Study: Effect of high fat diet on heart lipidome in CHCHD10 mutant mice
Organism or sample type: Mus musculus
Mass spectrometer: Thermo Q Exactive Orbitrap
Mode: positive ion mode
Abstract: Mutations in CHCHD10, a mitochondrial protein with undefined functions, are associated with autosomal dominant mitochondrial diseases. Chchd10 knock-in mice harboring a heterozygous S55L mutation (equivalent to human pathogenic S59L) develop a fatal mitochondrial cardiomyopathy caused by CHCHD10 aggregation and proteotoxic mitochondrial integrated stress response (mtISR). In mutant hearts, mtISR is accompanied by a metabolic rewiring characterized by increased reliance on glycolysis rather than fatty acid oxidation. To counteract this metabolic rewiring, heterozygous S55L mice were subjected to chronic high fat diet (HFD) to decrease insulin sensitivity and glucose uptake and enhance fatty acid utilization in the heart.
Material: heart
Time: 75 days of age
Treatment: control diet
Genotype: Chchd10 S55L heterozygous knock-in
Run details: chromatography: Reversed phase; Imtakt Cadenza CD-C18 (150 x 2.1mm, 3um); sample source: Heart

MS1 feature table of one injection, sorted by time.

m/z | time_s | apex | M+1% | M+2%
530.2859 | 337 | 8.2e5 | 31 | -
392.3124 | 337 | 1.8e5 | - | -
284.3303 | 340 | 2.4e6 | 24 | -
385.1770 | 340 | 1.9e5 | - | -
581.3071 | 341 | 1.6e6 | 32 | 5
621.2998 | 341 | 7.7e5 | 32 | -
584.3095 | 341 | 6.1e5 | 34 | 5
279.2786 | 341 | 3.6e5 | 18 | -
643.2822 | 341 | 2.7e5 | - | -
370.3307 | 341 | 2.1e5 | - | -
372.3461 | 341 | 2.1e5 | - | -
592.3359 | 342 | 1.3e6 | 35 | -
599.3176 | 342 | 1.2e6 | 32 | -
608.3094 | 342 | 4.3e5 | 28 | -
758.0269 | 342 | 2.8e5 | - | -
274.2731 | 342 | 2.0e5 | - | -
584.3310 | 343 | 7.0e5 | 28 | -
298.3459 | 343 | 3.1e5 | 30 | -
612.3644 | 343 | 2.9e5 | 30 | -
600.3042 | 343 | 2.2e5 | 43 | -
533.2839 | 344 | 1.5e6 | 24 | 5
511.3023 | 344 | 1.1e6 | 27 | 6
493.2913 | 344 | 4.7e5 | 28 | -
475.2809 | 344 | 2.0e5 | 38 | -
596.3696 | 346 | 1.3e6 | 36 | 8
555.2659 | 346 | 5.0e5 | 29 | -
506.2865 | 346 | 2.5e5 | 22 | -
556.3019 | 346 | 2.3e5 | 44 | -
664.4280 | 346 | 2.1e5 | 34 | -
549.2559 | 346 | 1.9e5 | - | -
424.3410 | 347 | 2.6e6 | 26 | 4
467.2761 | 347 | 6.7e5 | 25 | -
313.2729 | 347 | 5.9e5 | 21 | -
485.2864 | 348 | 6.4e5 | 29 | -
507.2688 | 348 | 6.1e5 | 20 | -
508.3389 | 348 | 5.2e5 | 33 | 13
515.3831 | 348 | 4.9e5 | 33 | -
449.2653 | 348 | 2.8e5 | 35 | -
529.2508 | 348 | 1.9e5 | 26 | -
758.5680 | 349 | 7.0e5 | 46 | -
